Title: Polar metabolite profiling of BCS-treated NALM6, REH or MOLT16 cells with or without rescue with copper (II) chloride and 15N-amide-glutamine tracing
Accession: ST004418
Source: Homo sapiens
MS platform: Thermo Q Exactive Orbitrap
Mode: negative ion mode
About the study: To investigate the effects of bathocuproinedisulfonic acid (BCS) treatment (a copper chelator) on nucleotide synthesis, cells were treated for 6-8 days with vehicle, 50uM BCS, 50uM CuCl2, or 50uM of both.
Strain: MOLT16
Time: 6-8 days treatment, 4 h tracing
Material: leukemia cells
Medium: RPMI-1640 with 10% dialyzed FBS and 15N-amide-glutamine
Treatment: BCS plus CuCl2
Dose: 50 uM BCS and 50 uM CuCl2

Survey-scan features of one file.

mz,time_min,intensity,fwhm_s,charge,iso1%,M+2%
252.469,12.55,1.5e5,15,-,-,-
381.049,12.57,1.4e6,16,-,-,-
122.993,12.57,1.3e6,9,-,-,-
337.042,12.57,3.6e5,29,-,-,-
112.990,12.57,1.5e5,11,-,-,-
369.000,12.57,1.4e5,21,-,-,-
247.010,12.59,5.1e5,12,-,-,-
106.997,12.60,2.0e6,8,-,-,-
108.005,12.60,6.5e5,6,-,-,-
421.064,12.60,3.2e5,17,1,21,-
184.026,12.60,2.6e5,12,-,-,-
380.053,12.62,3.7e5,12,-,-,-
359.026,12.62,2.9e5,15,1,23,-
382.053,12.62,1.8e5,14,-,-,-
286.920,12.62,1.4e5,47,-,-,-
491.081,12.62,1.4e5,27,1,35,-
197.977,12.65,9.9e5,11,-,-,-
140.037,12.65,2.9e5,17,-,-,-
335.027,12.65,1.7e5,20,-,-,-
154.048,12.65,1.7e5,8,-,-,-
213.079,12.65,1.7e5,26,-,-,-
352.053,12.65,1.6e5,21,-,-,-
360.058,12.67,2.9e5,14,1,16,-
166.016,12.67,2.4e5,21,-,-,-
330.048,12.67,2.3e5,14,1,6,-
202.037,12.67,1.6e5,21,-,-,-
88.988,12.70,1.1e6,26,-,-,-
107.993,12.70,6.8e5,17,-,-,-
153.991,12.70,4.2e5,11,-,-,-
390.069,12.70,3.9e5,12,-,-,-
153.947,12.70,2.6e5,8,-,-,-
197.978,12.72,1.8e6,14,-,-,-
129.021,12.72,1.8e6,119,-,-,-
197.995,12.72,1.3e6,14,-,-,-
219.969,12.72,1.1e6,18,-,-,-
151.995,12.72,1.1e6,15,-,-,-
136.996,12.72,9.0e5,17,-,-,-
242.177,12.72,2.8e5,438,-,-,-
154.995,12.72,2.1e5,17,-,-,-
291.037,12.72,1.8e5,23,-,-,-
351.058,12.72,1.8e5,36,-,-,-
235.943,12.72,1.7e5,18,-,-,-
452.106,12.72,1.5e5,39,-,-,-
82.996,12.72,1.5e5,14,-,-,-
319.031,12.74,6.8e5,18,1,14,-
168.985,12.75,8.8e5,17,-,-,-
138.988,12.75,8.0e5,17,-,-,-
154.986,12.75,4.4e5,9,-,-,-
91.022,12.75,3.3e5,406,-,-,-
139.995,12.75,3.3e5,15,-,-,-
125.008,12.75,2.5e5,14,-,-,-
167.990,12.75,2.1e5,17,-,-,-
226.019,12.75,2.1e5,5,-,-,-
155.978,12.75,1.9e5,11,-,-,-
115.042,12.75,1.8e5,438,-,-,-
267.073,12.75,1.7e5,6,-,-,-
197.979,12.77,1.5e6,15,-,-,-
108.005,12.77,1.4e6,11,1,11,6
461.059,12.77,1.1e6,16,-,-,-
198.061,12.77,1.0e6,9,-,-,-
135.988,12.77,8.7e5,17,-,-,-
418.964,12.77,8.7e5,11,1,21,-
198.000,12.77,6.0e5,9,-,-,-
458.904,12.77,3.2e5,21,-,-,-
339.058,12.77,2.9e5,18,1,22,3
259.962,12.77,2.7e5,17,-,-,-
251.042,12.77,2.5e5,12,-,-,-
164.019,12.77,2.0e5,17,-,-,-
372.058,12.77,1.7e5,12,1,34,-
440.946,12.77,1.7e5,15,1,11,-
126.988,12.77,1.5e5,17,-,-,-
177.031,12.77,1.5e5,21,-,-,-
460.901,12.77,1.5e5,23,-,-,-
131.000,12.77,1.5e5,65,-,-,-
96.004,12.77,1.5e5,12,-,-,-
259.047,12.79,1.8e5,15,-,-,-
197.974,12.80,6.2e5,8,-,-,-
154.998,12.80,4.4e5,15,-,-,-
349.042,12.80,3.7e5,11,-,-,-
165.021,12.80,2.9e5,449,-,-,-
123.988,12.80,1.7e5,21,-,-,-
201.983,12.80,1.6e5,33,-,-,-
309.965,12.80,1.5e5,15,-,-,-
331.032,12.80,1.4e5,21,-,-,-
197.913,12.82,9.0e5,17,-,-,-
98.490,12.82,6.5e5,15,-,-,-
378.049,12.82,2.7e5,26,-,-,-
462.062,12.82,2.5e5,14,-,-,-
153.947,12.82,2.2e5,6,-,-,-
287.042,12.82,2.0e5,14,-,-,-
451.074,12.82,1.4e5,17,-,-,-
426.938,12.82,1.4e5,63,-,-,-
197.980,12.85,1.0e6,8,-,-,-
169.993,12.85,7.9e5,59,-,-,-
216.016,12.85,7.8e5,41,-,-,-
198.015,12.85,2.3e5,12,-,-,-
137.037,12.85,1.6e5,255,-,-,-
337.960,12.87,3.1e5,9,1,19,-
151.995,12.90,6.2e5,6,-,-,-
197.970,12.90,1.5e5,6,-,-,-
